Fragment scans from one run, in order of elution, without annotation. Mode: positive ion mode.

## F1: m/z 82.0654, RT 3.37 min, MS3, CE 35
55.0548/100 | 79.9368/45 | 82.0652/66

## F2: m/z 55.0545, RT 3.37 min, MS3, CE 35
54.4575/100 | 55.2628/97

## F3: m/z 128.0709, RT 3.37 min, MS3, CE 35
64.1880/100 | 85.0907/100

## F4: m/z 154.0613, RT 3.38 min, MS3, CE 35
56.0499/21 | 57.0447/17 | 69.0450/16 | 81.9016/11 | 83.0609/36 | 85.0399/100 | 118.9197/12 | 119.3663/13 | 126.0672/22 | 139.0384/24

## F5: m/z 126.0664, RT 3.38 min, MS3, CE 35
51.2916/9 | 55.0958/11 | 56.0493/12 | 57.0449/100 | 69.0450/22 | 86.0179/10 | 89.7886/11 | 98.0480/26 | 99.0554/12 | 102.8930/10 | 126.0666/34

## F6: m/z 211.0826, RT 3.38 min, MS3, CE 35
126.0661/62 | 148.1685/84 | 148.1934/39 | 154.0627/100 | 178.2597/71 | 178.2946/84 | 201.4380/36

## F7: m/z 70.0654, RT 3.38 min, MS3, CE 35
56.1549/5 | 70.0654/100

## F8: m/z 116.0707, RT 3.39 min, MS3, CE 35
59.7832/91 | 65.2805/88 | 84.1442/80 | 91.7005/100

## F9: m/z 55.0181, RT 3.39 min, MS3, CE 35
50.3354/100

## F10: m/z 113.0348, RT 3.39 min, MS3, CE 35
61.7321/78 | 62.9744/75 | 72.8457/84 | 73.7861/100

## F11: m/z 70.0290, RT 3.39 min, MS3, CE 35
61.8983/71 | 70.0290/100

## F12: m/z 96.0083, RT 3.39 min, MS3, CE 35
61.2456/59 | 61.3045/55 | 68.0138/56 | 71.6531/67 | 96.0090/100

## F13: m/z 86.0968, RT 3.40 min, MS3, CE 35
64.4967/50 | 86.0965/100

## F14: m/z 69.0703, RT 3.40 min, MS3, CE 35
50.6988/81 | 50.7835/84 | 51.6387/89 | 54.2159/79 | 55.7340/100 | 56.2026/99 | 57.7014/99 | 59.1268/80 | 59.6378/92 | 60.5430/94 | 64.1501/96 | 66.9379/76

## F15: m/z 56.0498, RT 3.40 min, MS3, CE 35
50.3489/89 | 51.3742/100 | 52.8577/90

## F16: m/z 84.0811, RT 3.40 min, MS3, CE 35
55.0547/7 | 56.0497/36 | 67.0544/2 | 82.0654/8 | 84.0809/100

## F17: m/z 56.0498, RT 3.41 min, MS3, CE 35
50.2285/100 | 54.3662/92

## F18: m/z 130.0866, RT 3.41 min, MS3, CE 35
50.4112/100 | 88.9552/98

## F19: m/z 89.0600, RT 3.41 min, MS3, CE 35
52.5184/81 | 60.5504/81 | 61.8207/78 | 62.0568/92 | 62.0641/77 | 63.5841/74 | 65.4029/93 | 68.6051/88 | 69.1710/78 | 69.9620/78 | 72.3362/100 | 74.3032/84 | 75.4433/83 | 78.3469/78 | 79.6193/89

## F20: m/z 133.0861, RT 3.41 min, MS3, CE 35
50.1190/78 | 51.0709/69 | 51.7890/73 | 54.0407/79 | 56.8697/84 | 56.9919/72 | 57.4025/74 | 61.5049/69 | 66.1556/96 | 74.0794/93 | 81.8275/71 | 82.3646/68 | 85.3900/83 | 88.3826/100 | 89.2244/73 | 92.2243/75 | 96.1318/84 | 96.8747/80 | 97.4262/79 | 97.8558/86 | 103.0824/88 | 105.0693/75 | 108.0635/86 | 112.2845/72 | 113.2041/73 | 128.3467/74

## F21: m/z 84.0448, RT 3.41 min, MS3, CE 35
55.1199/88 | 74.7314/100

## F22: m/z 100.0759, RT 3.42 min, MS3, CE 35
56.0498/45 | 60.4823/6 | 74.2324/6 | 82.0656/7 | 100.0757/100

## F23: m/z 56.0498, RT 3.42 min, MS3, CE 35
50.8899/37 | 56.0499/100

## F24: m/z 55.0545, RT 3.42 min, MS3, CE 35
51.7066/89 | 52.3033/100

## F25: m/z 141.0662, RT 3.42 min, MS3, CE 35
56.0498/100 | 68.2158/71 | 70.0652/90

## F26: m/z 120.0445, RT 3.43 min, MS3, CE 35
65.0390/56 | 92.0497/100 | 120.0448/30

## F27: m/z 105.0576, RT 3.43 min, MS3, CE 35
58.1404/84 | 65.6748/89 | 77.0941/100

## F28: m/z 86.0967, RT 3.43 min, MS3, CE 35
50.3588/72 | 51.4956/72 | 51.7265/69 | 52.0906/63 | 52.4400/77 | 55.2990/76 | 56.8332/66 | 58.5702/100 | 61.1738/62 | 62.5059/65 | 66.7108/70 | 67.6347/69 | 70.1593/69 | 71.6996/75 | 74.9917/66 | 75.2080/72

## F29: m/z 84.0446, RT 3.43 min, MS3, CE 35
50.4969/100 | 52.5482/80 | 52.8162/100 | 54.4041/81 | 55.8479/79 | 56.9906/89 | 57.6186/81 | 60.7753/96 | 62.1793/79 | 63.6773/88 | 67.3627/96 | 68.8042/100 | 74.1337/75 | 74.4020/92 | 79.4414/86 | 81.3855/86

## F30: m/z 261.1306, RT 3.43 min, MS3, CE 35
66.6891/56 | 91.9075/57 | 113.4202/55 | 148.1657/100 | 178.2857/59 | 178.6200/58

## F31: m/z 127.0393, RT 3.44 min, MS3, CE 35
53.0389/9 | 55.0181/3 | 70.9826/2 | 90.4399/2 | 109.0288/9 | 121.6296/3 | 123.7585/3 | 127.0390/100

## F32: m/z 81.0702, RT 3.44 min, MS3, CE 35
53.0388/100 | 79.0546/80 | 81.0702/60

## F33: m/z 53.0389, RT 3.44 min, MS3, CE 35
51.0234/100 | 53.0389/35

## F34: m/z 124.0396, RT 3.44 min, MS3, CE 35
78.0338/25 | 78.0516/6 | 80.0497/47 | 96.0452/13 | 117.5405/4 | 124.0394/100

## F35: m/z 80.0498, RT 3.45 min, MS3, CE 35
53.0388/19 | 80.0497/100

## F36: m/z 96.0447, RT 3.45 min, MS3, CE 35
50.0816/4 | 68.0498/11 | 78.0342/16 | 96.0445/100

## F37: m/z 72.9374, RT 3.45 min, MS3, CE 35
52.2792/10 | 55.9348/38 | 68.5518/11 | 72.9373/100

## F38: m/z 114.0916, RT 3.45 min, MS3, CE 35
54.7948/93 | 81.2151/100

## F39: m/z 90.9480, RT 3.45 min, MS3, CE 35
61.2878/70 | 72.9378/100 | 89.1325/70

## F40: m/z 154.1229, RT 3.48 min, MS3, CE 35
56.0499/100 | 148.1649/36 | 148.1887/43

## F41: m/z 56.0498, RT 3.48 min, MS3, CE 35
50.2068/100 | 51.0012/97 | 53.6283/91

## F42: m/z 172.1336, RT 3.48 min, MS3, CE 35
56.0413/69 | 56.1059/60 | 99.8300/68 | 148.1681/100

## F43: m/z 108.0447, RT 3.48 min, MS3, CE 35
53.0335/23 | 53.0384/100 | 55.0184/39 | 68.0135/22 | 80.0500/34 | 98.1768/15 | 108.0447/46

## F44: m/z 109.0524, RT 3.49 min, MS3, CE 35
53.0390/79 | 80.0496/100 | 104.2597/28 | 109.0527/75

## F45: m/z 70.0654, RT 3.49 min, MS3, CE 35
50.1088/72 | 51.0236/100 | 54.7806/70 | 59.0495/62 | 59.7363/76 | 62.4318/64 | 63.0679/68 | 64.4074/67 | 64.5660/64 | 64.7807/83

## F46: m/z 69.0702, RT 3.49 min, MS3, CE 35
51.2034/85 | 53.0068/100 | 56.2587/87 | 56.2799/80 | 56.3844/88 | 56.5134/84 | 58.4531/76 | 58.7235/70 | 59.0916/81 | 62.5280/85 | 66.3582/84 | 67.0038/65 | 67.0773/87

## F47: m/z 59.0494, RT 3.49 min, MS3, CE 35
50.1091/100

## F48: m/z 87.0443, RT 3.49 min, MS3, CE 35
59.9682/100 | 69.5444/86

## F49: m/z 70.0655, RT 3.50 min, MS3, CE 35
50.4911/3 | 52.2526/4 | 52.5659/4 | 52.8471/3 | 55.0867/4 | 56.4386/3 | 57.5422/4 | 58.4246/4 | 59.5459/4 | 64.2498/4 | 64.8836/4 | 65.1552/4 | 66.0692/4 | 70.0654/100

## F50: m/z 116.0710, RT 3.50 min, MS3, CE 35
55.4690/96 | 60.2575/88 | 62.0603/97 | 68.8965/100

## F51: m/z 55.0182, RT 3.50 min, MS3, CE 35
52.5340/100

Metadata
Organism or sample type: Homo sapiens
MS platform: Thermo Fusion Tribrid Orbitrap
Extract: 80% methanol with 0.1% formic acid
Material: feces
Run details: treatment: defined diet; chromatography: Reversed phase; BEH C18 column (2.1 × 100 mm, 1.7 µm particle size; )
Project: Global profiling for human feces
